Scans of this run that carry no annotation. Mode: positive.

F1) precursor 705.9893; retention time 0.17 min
1. 339.2018 11
2. 438.0602 8
3. 442.9388 11
4. 449.9148 8
5. 487.8908 10
6. 527.8899 11
7. 533.9475 7
8. 536.9593 9
9. 538.0159 10
10. 557.5032 8
11. 561.9928 11
12. 562.9958 8
13. 582.0187 7
14. 588.8950 8
15. 602.0129 8
16. 616.1915 8
17. 617.4668 10
18. 618.4958 12
19. 622.0447 9
20. 641.0039 7
21. 641.4827 9
22. 641.8759 12
23. 643.3389 7
24. 644.0123 100
25. 644.1570 10
26. 645.0190 31
27. 649.8468 7
28. 704.0602 7

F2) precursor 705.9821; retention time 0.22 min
1. 220.1148 6
2. 296.9351 6
3. 339.8986 8
4. 363.9572 10
5. 430.0291 5
6. 437.9520 8
7. 455.9843 8
8. 482.0619 6
9. 488.4053 7
10. 514.8800 5
11. 548.9373 7
12. 551.0235 8
13. 560.1238 7
14. 562.0283 8
15. 583.0034 6
16. 603.0231 8
17. 603.0671 7
18. 612.9157 6
19. 620.0609 6
20. 622.0273 7
21. 636.9694 8
22. 644.0085 100
23. 645.0164 24
24. 646.0246 12
25. 646.3308 8
26. 648.4323 9
27. 658.9956 6
28. 705.9833 14

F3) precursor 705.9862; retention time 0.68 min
1. 197.1330 15
2. 279.0308 11
3. 281.1692 14
4. 312.0999 16
5. 376.0112 15
6. 405.1348 10
7. 449.8515 14
8. 477.4847 12
9. 493.3967 13
10. 506.7835 10
11. 514.9928 12
12. 518.0142 10
13. 567.9602 17
14. 568.9471 13
15. 577.8922 10
16. 578.4616 11
17. 580.4066 12
18. 602.0201 19
19. 602.0850 12
20. 603.0328 13
21. 627.8207 10
22. 641.9415 10
23. 642.9301 14
24. 644.0116 100
25. 645.0146 28
26. 645.7086 10
27. 646.0301 10
28. 648.3004 11

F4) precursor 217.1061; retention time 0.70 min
1. 100.9936 7
2. 110.9791 8
3. 112.9882 9
4. 128.9889 20
5. 130.9995 10
6. 151.1413 9
7. 153.0172 11
8. 153.0656 4
9. 153.9014 6
10. 159.9644 8
11. 170.0873 8
12. 174.0317 10
13. 174.9923 11
14. 177.0191 6
15. 186.1335 11
16. 187.1248 10
17. 187.9872 11
18. 193.0082 10
19. 195.0124 10
20. 217.1028 100

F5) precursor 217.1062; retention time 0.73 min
1. 100.9876 9
2. 112.9924 6
3. 113.9698 7
4. 122.0258 9
5. 125.9930 9
6. 132.0071 9
7. 139.0757 8
8. 143.9978 7
9. 144.0313 8
10. 146.9937 8
11. 149.0105 8
12. 151.0019 9
13. 158.9240 7
14. 167.0024 9
15. 169.9965 8
16. 170.0951 10
17. 174.9862 6
18. 177.9046 8
19. 178.9812 7
20. 180.9462 5
21. 187.1259 8
22. 192.0583 7
23. 195.1319 11
24. 204.1351 17
25. 215.0861 4
26. 217.1033 100

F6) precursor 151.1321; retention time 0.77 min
1. 62.8934 2
2. 91.0264 4
3. 94.0628 3
4. 97.9312 3
5. 106.0638 3
6. 107.0746 4
7. 110.9728 4
8. 116.9357 4
9. 120.0799 12
10. 121.0823 4
11. 132.0043 8
12. 132.0793 4
13. 134.0966 41
14. 134.1791 4
15. 135.1040 100
16. 136.1068 9
17. 136.9225 3
18. 148.9838 5
19. 149.1247 5
20. 151.1318 20

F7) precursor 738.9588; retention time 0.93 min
1. 135.0010 7
2. 233.0763 6
3. 306.0054 11
4. 353.9842 10
5. 359.1966 7
6. 377.9666 8
7. 386.2488 9
8. 386.9296 7
9. 387.3800 11
10. 435.8845 8
11. 466.0302 6
12. 492.9283 9
13. 530.9626 6
14. 540.8772 7
15. 557.5739 7
16. 566.3110 7
17. 587.9152 7
18. 601.9973 8
19. 604.0254 9
20. 622.0170 15
21. 623.0330 7
22. 628.9333 7
23. 641.8760 5
24. 643.8339 6
25. 644.0085 100
26. 645.0163 13
27. 646.0244 12
28. 696.8129 8

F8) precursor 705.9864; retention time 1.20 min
1. 239.2294 15
2. 270.9750 12
3. 296.8836 9
4. 337.2729 9
5. 342.2397 8
6. 377.0268 13
7. 377.9355 11
8. 396.1640 10
9. 399.8962 14
10. 411.9731 9
11. 418.8606 9
12. 438.4351 13
13. 452.0237 10
14. 464.9609 9
15. 511.9398 10
16. 538.0712 12
17. 560.9482 14
18. 582.0112 11
19. 593.9672 10
20. 602.0146 21
21. 608.6807 9
22. 622.0444 8
23. 628.8134 9
24. 642.1330 10
25. 644.0074 100
26. 645.0087 40
27. 685.9701 13
28. 705.9792 31

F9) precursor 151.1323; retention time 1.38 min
1. 107.0787 10
2. 110.9811 6
3. 113.9633 13
4. 119.0151 14
5. 119.0737 11
6. 120.0791 13
7. 121.8851 9
8. 128.9608 11
9. 132.0024 26
10. 134.0957 70
11. 134.9501 15
12. 135.1037 100
13. 136.1072 22
14. 148.9764 12
15. 149.1149 10

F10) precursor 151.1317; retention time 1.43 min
1. 93.0675 7
2. 94.0685 10
3. 106.0658 6
4. 108.9859 8
5. 110.0105 6
6. 116.9292 6
7. 117.0691 6
8. 118.9695 4
9. 119.0151 8
10. 120.0820 11
11. 128.0224 5
12. 132.0040 7
13. 133.0083 5
14. 134.0965 57
15. 134.9409 5
16. 135.1030 100
17. 136.1063 12
18. 149.1125 3
19. 151.1285 25

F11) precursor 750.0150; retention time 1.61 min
1. 129.0535 11
2. 130.1586 100
3. 384.9354 9
4. 392.0273 6
5. 427.2847 7
6. 430.9166 8
7. 486.4893 11
8. 495.0157 7
9. 517.9414 10
10. 539.9977 8
11. 540.9045 12
12. 547.0361 8
13. 561.9902 7
14. 572.8699 11
15. 573.8563 8
16. 582.0184 7
17. 584.0367 10
18. 593.0894 7
19. 601.9944 9
20. 602.0457 24
21. 604.0103 10
22. 622.0295 7
23. 636.0803 9
24. 644.0001 8
25. 686.1888 10
26. 705.9671 16
27. 706.9778 7
28. 743.9993 10

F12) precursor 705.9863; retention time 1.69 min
1. 189.9815 11
2. 242.0542 13
3. 257.0041 10
4. 272.0047 10
5. 285.9951 16
6. 359.9286 12
7. 392.2246 11
8. 477.3238 12
9. 480.4464 10
10. 508.5278 11
11. 521.3260 10
12. 538.0066 12
13. 542.0070 11
14. 573.9376 10
15. 576.9930 14
16. 583.0075 13
17. 584.0321 11
18. 599.9773 10
19. 602.0303 23
20. 603.0295 11
21. 604.0154 10
22. 604.8766 10
23. 620.4623 16
24. 622.0439 13
25. 637.9993 10
26. 644.0067 100
27. 645.0157 18
28. 685.9677 15

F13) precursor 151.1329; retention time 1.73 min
1. 120.0808 9
2. 128.0189 9
3. 128.9857 11
4. 132.0036 20
5. 134.0967 47
6. 134.9416 9
7. 135.1047 100
8. 136.1076 19
9. 137.1064 6
10. 151.1317 36

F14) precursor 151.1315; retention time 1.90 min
1. 93.0579 11
2. 97.0312 9
3. 104.0078 11
4. 107.0869 9
5. 110.9706 10
6. 112.0319 13
7. 117.8499 7
8. 118.9630 8
9. 119.0759 8
10. 120.0811 11
11. 127.8491 7
12. 131.0098 12
13. 132.0013 12
14. 133.0036 7
15. 134.0092 9
16. 134.0930 37
17. 134.1142 10
18. 135.0172 5
19. 135.1037 100
20. 136.1080 12
21. 151.1295 39

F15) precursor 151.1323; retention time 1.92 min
1. 88.0137 9
2. 88.9647 9
3. 104.0484 9
4. 105.0332 10
5. 109.0835 9
6. 110.0130 8
7. 120.0815 7
8. 128.0246 7
9. 132.0036 4
10. 133.0036 7
11. 133.0885 8
12. 134.0963 38
13. 135.1031 100
14. 136.1079 21
15. 137.0598 3
16. 137.1204 8
17. 151.1320 23

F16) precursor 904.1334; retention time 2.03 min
1. 231.1236 9
2. 237.8953 10
3. 280.2221 9
4. 282.9874 11
5. 283.1063 44
6. 286.0388 11
7. 341.2426 14
8. 367.0122 13
9. 474.9700 10
10. 532.4767 13
11. 556.4322 9
12. 557.8132 11
13. 615.9888 12
14. 618.0255 8
15. 622.0379 12
16. 623.0096 12
17. 623.1866 10
18. 630.2463 8
19. 644.0130 100
20. 645.0148 36
21. 645.0895 9
22. 645.9995 10
23. 659.7414 15
24. 723.0221 9
25. 731.8572 10
26. 732.9236 10
27. 776.7598 9
28. 789.1780 9

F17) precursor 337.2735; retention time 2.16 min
1. 110.9727 84
2. 131.0029 72
3. 140.0183 80
4. 146.9116 85
5. 159.0845 57
6. 167.0743 72
7. 204.0895 57
8. 206.0588 80
9. 216.9931 57
10. 231.0238 60
11. 235.9593 31
12. 237.9659 71
13. 255.9268 57
14. 262.9242 53
15. 265.1815 100
16. 281.1291 51
17. 295.1886 33
18. 298.0815 56
19. 302.8871 64
20. 308.9647 53
21. 313.1964 93
22. 314.1036 89
23. 315.0743 57
24. 328.9009 85
25. 331.1118 67
26. 331.2154 56
27. 335.1855 68
28. 335.2485 81

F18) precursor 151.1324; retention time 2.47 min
1. 106.0638 17
2. 107.0725 7
3. 110.9727 14
4. 116.9356 7
5. 120.0822 9
6. 122.0983 7
7. 132.0058 14
8. 133.0082 7
9. 134.0963 30
10. 135.1034 100
11. 136.1068 16
12. 141.9845 7
13. 142.0201 7
14. 146.9961 8
15. 149.1247 9
16. 151.1326 32

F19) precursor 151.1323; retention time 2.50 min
1. 110.9749 12
2. 116.9271 9
3. 119.0716 10
4. 120.0793 10
5. 121.0867 10
6. 122.0609 15
7. 129.0197 10
8. 131.0007 11
9. 132.0057 10
10. 132.0757 11
11. 133.0748 11
12. 134.0970 43
13. 134.9641 10
14. 135.1037 100
15. 136.1090 31
16. 136.1388 9
17. 148.1105 11
18. 151.1289 35

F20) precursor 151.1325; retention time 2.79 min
1. 75.0874 7
2. 93.0655 7
3. 95.0477 3
4. 115.0559 7
5. 117.0691 7
6. 120.0804 25
7. 122.1005 8
8. 128.0202 5
9. 132.0057 13
10. 132.0734 5
11. 132.9417 5
12. 134.0966 37
13. 134.9445 7
14. 135.1040 100
15. 136.1057 25
16. 137.1088 6
17. 148.1129 5
18. 149.0833 5
19. 149.1198 6
20. 151.1299 26

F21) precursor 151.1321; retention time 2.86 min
1. 72.0440 5
2. 89.0154 5
3. 104.0605 7
4. 106.0623 14
5. 107.0827 6
6. 109.0114 5
7. 110.0098 4
8. 110.9748 4
9. 112.9881 5
10. 115.9650 8
11. 120.0808 7
12. 121.0858 9
13. 122.1016 7
14. 128.0201 5
15. 132.0014 6
16. 132.9783 5
17. 134.0968 27
18. 135.1042 100
19. 135.8718 4
20. 136.1097 20
21. 146.9984 5
22. 151.1301 15

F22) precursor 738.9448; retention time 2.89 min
1. 115.0368 11
2. 199.0067 13
3. 211.1435 9
4. 310.9267 9
5. 388.4303 13
6. 396.9367 11
7. 431.9047 11
8. 438.0518 8
9. 460.9528 6
10. 467.9610 13
11. 514.4329 14
12. 526.0441 7
13. 539.4847 13
14. 573.2559 9
15. 581.9561 10
16. 587.9390 9
17. 591.8882 14
18. 612.9155 12
19. 622.0222 10
20. 644.0078 100
21. 645.0068 20
22. 646.0003 8
23. 653.8964 8
24. 658.8115 9
25. 686.0221 11
26. 693.3392 7
27. 736.3057 8
28. 736.9377 11

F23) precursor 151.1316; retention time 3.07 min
1. 93.0674 6
2. 99.9901 6
3. 110.0062 6
4. 110.1085 8
5. 110.9769 12
6. 120.0802 5
7. 123.0964 8
8. 132.0053 10
9. 134.0954 32
10. 135.0657 6
11. 135.1037 100
12. 135.9112 4
13. 136.1102 18
14. 138.0962 6
15. 151.1303 19

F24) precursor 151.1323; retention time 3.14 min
1. 90.9734 6
2. 91.0510 3
3. 107.0700 6
4. 119.0151 8
5. 120.0801 20
6. 128.0224 6
7. 128.9880 7
8. 132.0032 7
9. 134.0966 59
10. 135.1037 100
11. 136.1084 23
12. 137.1088 4
13. 141.9560 3
14. 148.1080 8
15. 149.0201 6
16. 151.1322 24

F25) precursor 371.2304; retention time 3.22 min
1. 113.0982 74
2. 135.9971 71
3. 138.0238 83
4. 139.0756 73
5. 212.9141 79
6. 220.9689 76
7. 228.9082 94
8. 229.9169 76
9. 232.9365 87
10. 240.7648 76
11. 248.9234 87
12. 251.0000 71
13. 268.8824 74
14. 270.0291 72
15. 274.9370 69
16. 278.9909 88
17. 290.0006 88
18. 308.1432 76
19. 327.1888 90
20. 339.0039 85
21. 342.0152 79
22. 344.3009 87
23. 348.0185 96
24. 349.0000 68
25. 351.0099 97
26. 355.9589 95
27. 369.0128 81
28. 369.2940 100

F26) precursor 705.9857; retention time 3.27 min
1. 115.0345 11
2. 125.9927 15
3. 207.9343 11
4. 283.1147 10
5. 292.9465 10
6. 319.9505 8
7. 325.9912 10
8. 361.0472 8
9. 378.4232 11
10. 392.9739 7
11. 402.9826 11
12. 436.9156 8
13. 446.1615 9
14. 520.8627 8
15. 523.9331 12
16. 538.5931 13
17. 545.5899 10
18. 563.0432 10
19. 571.9656 9
20. 576.1235 12
21. 582.0428 8
22. 583.0996 8
23. 584.0082 9
24. 585.0427 12
25. 628.2598 8
26. 644.0076 100
27. 645.0126 23
28. 705.9829 21

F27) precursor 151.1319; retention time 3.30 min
1. 104.9863 5
2. 106.0658 12
3. 107.0721 7
4. 110.0146 7
5. 114.9662 7
6. 116.9937 2
7. 117.0712 7
8. 120.0807 13
9. 121.0976 7
10. 122.0961 6
11. 123.0148 5
12. 132.0014 6
13. 133.9786 4
14. 134.0965 55
15. 135.1043 100
16. 135.9948 4
17. 136.1092 17
18. 137.1274 3
19. 147.0395 7
20. 149.1198 7
21. 151.1301 28

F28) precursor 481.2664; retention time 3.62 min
1. 107.9702 9
2. 149.0202 9
3. 164.9615 11
4. 188.9297 8
5. 243.9871 8
6. 254.1408 13
7. 271.9391 8
8. 291.9731 9
9. 311.0778 7
10. 316.9496 8
11. 324.2258 9
12. 340.8496 11
13. 349.2039 9
14. 354.9059 11
15. 372.9112 9
16. 380.9789 8
17. 387.2273 9
18. 402.9307 8
19. 403.0226 9
20. 405.4354 12
21. 407.4696 8
22. 412.9676 8
23. 425.2101 7
24. 431.1153 10
25. 432.5173 13
26. 450.5188 12
27. 450.9202 6
28. 481.2643 100

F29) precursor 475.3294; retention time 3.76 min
1. 138.9841 4
2. 206.9311 4
3. 225.0404 2
4. 231.0843 5
5. 238.9955 5
6. 245.1290 5
7. 260.0311 4
8. 267.1100 4
9. 280.9956 3
10. 294.9493 4
11. 304.1110 4
12. 307.3471 4
13. 314.2130 5
14. 347.0798 3
15. 347.2689 3
16. 351.9090 3
17. 363.4068 5
18. 364.0710 4
19. 370.8502 5
20. 378.9576 5
21. 386.9687 5
22. 393.9646 2
23. 406.8751 2
24. 410.2662 3
25. 415.0853 3
26. 469.5036 2
27. 475.3244 100

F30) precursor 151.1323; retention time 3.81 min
1. 107.0725 6
2. 108.0777 5
3. 112.0066 7
4. 120.0785 12
5. 121.0844 4
6. 127.0022 7
7. 128.0199 6
8. 131.9980 6
9. 132.0780 8
10. 134.0967 27
11. 134.9409 4
12. 135.1029 100
13. 136.1082 18
14. 137.0063 5
15. 143.0060 7
16. 147.1457 7
17. 151.1307 25

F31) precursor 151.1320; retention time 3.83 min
1. 93.0656 5
2. 106.0638 6
3. 108.0943 7
4. 110.0126 7
5. 110.9728 6
6. 117.0153 4
7. 119.0673 12
8. 120.0797 18
9. 121.0871 5
10. 130.0162 7
11. 131.0121 7
12. 132.0038 13
13. 133.0863 7
14. 134.0972 48
15. 134.1215 5
16. 134.1607 3
17. 135.0450 5
18. 135.1037 100
19. 135.9276 7
20. 136.1063 13
21. 144.0384 6
22. 149.0251 5
23. 151.1310 34

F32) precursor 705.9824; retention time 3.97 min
1. 159.0696 11
2. 258.0070 12
3. 269.9442 11
4. 335.1711 8
5. 354.0929 8
6. 406.9597 14
7. 441.3113 8
8. 446.2752 9
9. 453.2815 10
10. 486.5118 10
11. 518.4811 14
12. 530.1423 9
13. 532.0410 8
14. 538.0115 14
15. 547.8889 10
16. 582.0430 9
17. 588.9533 10
18. 602.0170 9
19. 609.9142 8
20. 620.2346 11
21. 622.0168 17
22. 628.4845 8
23. 640.4451 10
24. 644.0079 100
25. 645.0096 24
26. 661.9419 9
27. 665.9674 8
28. 705.9735 18

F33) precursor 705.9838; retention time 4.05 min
1. 195.0624 11
2. 276.8875 11
3. 312.1845 9
4. 357.0650 11
5. 393.2975 8
6. 404.3822 12
7. 450.8695 13
8. 455.9887 11
9. 456.9795 15
10. 460.4362 14
11. 476.0032 9
12. 485.0686 12
13. 535.9362 11
14. 536.7059 12
15. 568.8572 7
16. 587.8430 9
17. 602.0222 11
18. 606.0326 11
19. 611.3403 10
20. 614.9771 11
21. 619.9372 8
22. 622.2435 9
23. 625.9225 11
24. 627.8160 9
25. 644.0063 100
26. 645.0134 21
27. 646.0224 8
28. 659.3433 8

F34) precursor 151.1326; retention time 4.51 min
1. 108.0882 3
2. 116.0036 4
3. 119.0916 4
4. 119.9790 3
5. 120.0789 9
6. 121.0867 4
7. 122.0610 3
8. 128.9474 3
9. 132.0027 4
10. 134.0955 16
11. 135.1044 100
12. 136.1067 7
13. 145.9388 4
14. 146.9938 3
15. 151.1310 13

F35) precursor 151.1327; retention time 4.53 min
1. 94.0628 5
2. 110.0055 6
3. 116.9853 7
4. 118.0619 4
5. 120.0838 13
6. 122.0960 6
7. 128.0203 7
8. 131.0031 5
9. 132.0032 6
10. 133.0773 7
11. 134.0984 29
12. 135.1037 100
13. 136.1070 22
14. 137.1183 4
15. 148.1107 4
16. 149.0607 7
17. 151.1291 20

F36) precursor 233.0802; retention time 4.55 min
1. 106.9059 6
2. 109.1003 10
3. 112.9904 7
4. 118.1440 7
5. 121.9885 5
6. 125.1453 6
7. 129.9868 11
8. 131.0021 8
9. 132.9648 7
10. 133.0864 7
11. 133.1025 8
12. 144.9668 8
13. 145.9629 8
14. 152.9919 9
15. 158.0723 9
16. 159.1199 7
17. 174.9493 10
18. 178.9947 6
19. 192.9420 18
20. 192.9752 10
21. 194.0000 13
22. 197.0047 5
23. 207.0456 6
24. 210.9529 7
25. 212.9463 8
26. 214.9141 7
27. 215.1281 18
28. 233.0790 100

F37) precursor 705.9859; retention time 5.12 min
1. 239.2725 19
2. 260.9916 14
3. 311.9664 17
4. 322.6544 16
5. 335.6922 14
6. 363.4107 15
7. 408.0241 17
8. 419.0929 15
9. 439.9074 14
10. 464.0302 12
11. 472.9468 16
12. 510.5449 13
13. 539.9056 19
14. 541.9978 12
15. 561.2076 14
16. 562.0141 13
17. 599.0126 12
18. 622.0100 13
19. 630.5864 11
20. 644.0129 100
21. 646.0200 19
22. 649.8520 14
23. 672.7637 14
24. 673.1922 11
25. 678.5575 12
26. 686.9714 13
27. 689.9844 11
28. 702.5719 13

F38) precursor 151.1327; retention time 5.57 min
1. 90.9789 3
2. 91.0511 5
3. 106.0637 5
4. 107.0718 7
5. 108.9817 3
6. 109.1022 4
7. 110.0084 6
8. 110.9734 4
9. 120.0818 20
10. 122.1005 5
11. 123.0943 3
12. 132.0036 7
13. 134.0961 44
14. 134.9409 3
15. 135.1045 100
16. 135.1739 2
17. 136.1067 16
18. 136.8410 5
19. 137.1065 3
20. 149.0591 4
21. 151.1314 35

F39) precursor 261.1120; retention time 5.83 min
1. 157.0181 6
2. 164.9385 5
3. 172.9387 5
4. 175.9932 7
5. 179.0026 7
6. 179.1198 8
7. 179.9651 5
8. 187.0307 6
9. 191.1135 7
10. 193.0055 4
11. 193.9855 8
12. 197.9667 4
13. 202.0506 8
14. 219.1063 3
15. 229.0891 6
16. 236.0390 6
17. 239.0603 4
18. 250.9624 7
19. 254.9633 6
20. 255.1158 6
21. 261.1096 100

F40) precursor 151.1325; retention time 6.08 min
1. 94.0705 5
2. 95.0730 4
3. 98.9560 4
4. 103.0602 5
5. 105.0547 5
6. 117.0692 5
7. 120.0796 17
8. 120.1556 2
9. 121.0855 4
10. 122.0940 4
11. 128.0157 6
12. 132.0013 8
13. 132.0781 4
14. 134.0962 38
15. 134.1270 4
16. 135.1037 100
17. 136.1070 8
18. 140.9856 4
19. 147.0010 3
20. 148.1130 5
21. 149.1247 5
22. 149.1442 3
23. 151.1316 25

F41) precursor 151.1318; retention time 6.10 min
1. 106.0660 3
2. 107.0746 8
3. 110.0063 2
4. 110.9728 2
5. 110.9875 2
6. 115.0581 3
7. 120.0812 12
8. 121.0845 3
9. 122.0955 5
10. 130.0730 3
11. 132.0032 3
12. 134.0962 28
13. 135.1045 100
14. 136.1088 13
15. 136.9551 3
16. 148.1093 3
17. 149.0154 2
18. 151.1311 21

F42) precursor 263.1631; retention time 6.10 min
1. 115.0559 18
2. 129.9890 12
3. 130.9347 11
4. 131.0076 7
5. 158.9291 12
6. 172.9806 13
7. 176.9000 9
8. 184.9733 9
9. 186.9517 9
10. 191.1025 10
11. 193.0083 12
12. 205.0119 14
13. 214.2172 10
14. 218.9531 11
15. 221.0341 10
16. 221.9049 12
17. 222.1214 11
18. 222.9229 13
19. 233.9674 13
20. 261.1237 44
21. 261.1328 9
22. 263.1606 100

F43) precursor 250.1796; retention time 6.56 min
1. 100.9897 13
2. 120.0509 10
3. 137.9841 13
4. 146.9961 11
5. 154.1583 14
6. 160.9274 9
7. 164.9462 11
8. 167.0127 16
9. 170.0225 11
10. 175.0309 13
11. 182.9354 11
12. 189.0436 12
13. 191.1107 11
14. 195.0684 10
15. 203.9305 10
16. 206.9942 9
17. 209.1300 12
18. 209.1732 11
19. 210.9529 14
20. 211.1494 13
21. 212.0266 11
22. 223.0061 15
23. 225.0108 10
24. 228.9686 10
25. 230.1657 10
26. 233.0764 11
27. 235.1714 10
28. 250.1776 100

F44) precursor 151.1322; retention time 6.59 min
1. 94.0666 3
2. 103.0602 3
3. 106.0656 3
4. 107.0849 3
5. 110.0105 2
6. 117.0584 2
7. 120.0806 8
8. 120.9422 2
9. 122.0940 3
10. 132.0008 3
11. 133.0887 4
12. 134.0963 36
13. 135.1043 100
14. 136.1070 18
15. 136.9970 3
16. 138.0870 3
17. 148.1119 3
18. 151.1303 25

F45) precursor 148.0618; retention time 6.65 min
1. 91.0530 5
2. 103.9572 6
3. 106.0044 9
4. 107.0747 5
5. 118.0623 5
6. 120.0808 9
7. 121.0846 5
8. 122.0954 8
9. 124.0145 5
10. 126.0375 2
11. 132.0043 11
12. 133.9580 3
13. 134.0959 23
14. 135.1042 100
15. 135.9996 2
16. 145.0483 3

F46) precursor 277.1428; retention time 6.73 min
1. 97.9884 8
2. 130.9985 11
3. 149.0106 8
4. 159.0370 13
5. 165.9907 7
6. 172.1205 10
7. 190.9128 9
8. 201.0420 12
9. 201.0617 10
10. 201.9686 9
11. 202.0450 8
12. 203.1214 11
13. 205.0604 8
14. 205.1858 14
15. 206.9342 8
16. 218.1118 12
17. 219.0239 9
18. 219.0563 15
19. 228.9596 12
20. 230.9484 9
21. 238.0399 11
22. 238.9435 9
23. 244.0121 8
24. 254.0603 11
25. 259.0888 8
26. 259.1656 9
27. 275.1254 11
28. 277.1407 100

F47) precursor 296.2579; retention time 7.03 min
1. 123.1165 7
2. 129.0198 5
3. 137.1369 7
4. 181.1606 6
5. 187.1642 7
6. 199.1671 6
7. 204.9351 7
8. 213.1497 7
9. 218.9503 9
10. 223.2025 7
11. 229.9726 11
12. 231.1784 8
13. 239.2390 6
14. 240.1016 11
15. 257.2404 8
16. 258.2502 5
17. 258.9608 6
18. 261.1463 6
19. 265.2481 15
20. 265.2823 7
21. 268.9513 7
22. 269.0427 5
23. 275.1189 7
24. 275.2576 6
25. 275.9944 7
26. 279.2374 8
27. 294.0003 7
28. 296.2557 100

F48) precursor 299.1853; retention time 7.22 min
1. 106.0659 9
2. 126.9418 9
3. 130.9302 7
4. 130.9553 13
5. 130.9986 8
6. 145.9942 8
7. 149.1370 9
8. 151.0045 6
9. 157.1205 12
10. 165.9752 8
11. 173.1352 11
12. 182.8817 10
13. 205.1916 7
14. 208.0753 10
15. 209.1877 9
16. 211.0947 7
17. 213.1788 8
18. 246.9370 10
19. 247.2416 10
20. 251.9946 11
21. 253.0762 7
22. 254.0967 6
23. 257.2426 7
24. 257.9530 9
25. 269.0460 10
26. 280.9828 8
27. 289.1104 8
28. 299.1814 100

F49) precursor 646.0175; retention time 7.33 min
1. 128.9542 5
2. 135.0058 4
3. 270.9819 3
4. 292.9502 5
5. 308.2833 4
6. 325.0078 3
7. 387.6859 6
8. 402.8832 5
9. 404.9350 4
10. 408.8370 5
11. 415.0453 6
12. 417.0059 4
13. 420.9492 5
14. 445.0151 5
15. 459.4592 3
16. 481.9226 4
17. 488.9646 3
18. 527.0176 3
19. 535.2964 5
20. 543.8811 5
21. 557.1234 3
22. 559.2016 4
23. 568.4448 4
24. 572.9471 4
25. 598.2682 5
26. 600.8510 5
27. 644.0115 100
28. 646.0170 15

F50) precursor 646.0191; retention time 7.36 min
1. 274.9507 5
2. 319.1754 4
3. 327.2326 3
4. 344.9666 4
5. 358.3264 3
6. 368.9715 5
7. 369.9737 4
8. 385.9444 4
9. 426.9854 4
10. 431.2027 4
11. 437.9485 6
12. 464.3654 5
13. 480.4211 4
14. 492.8717 4
15. 504.9358 5
16. 504.9984 4
17. 507.9006 5
18. 525.8079 4
19. 529.4512 4
20. 541.8273 3
21. 596.1772 6
22. 601.1537 4
23. 606.9156 4
24. 610.8983 4
25. 622.0309 5
26. 636.8951 4
27. 644.0102 100
28. 646.0108 11

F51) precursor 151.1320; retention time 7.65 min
1. 105.0538 3
2. 120.0818 9
3. 134.0959 31
4. 135.1043 100
5. 136.1069 10
6. 151.1310 19

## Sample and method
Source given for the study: mixed oral bacterial isolates
MS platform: maXis
Run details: material: biofilm extract
Data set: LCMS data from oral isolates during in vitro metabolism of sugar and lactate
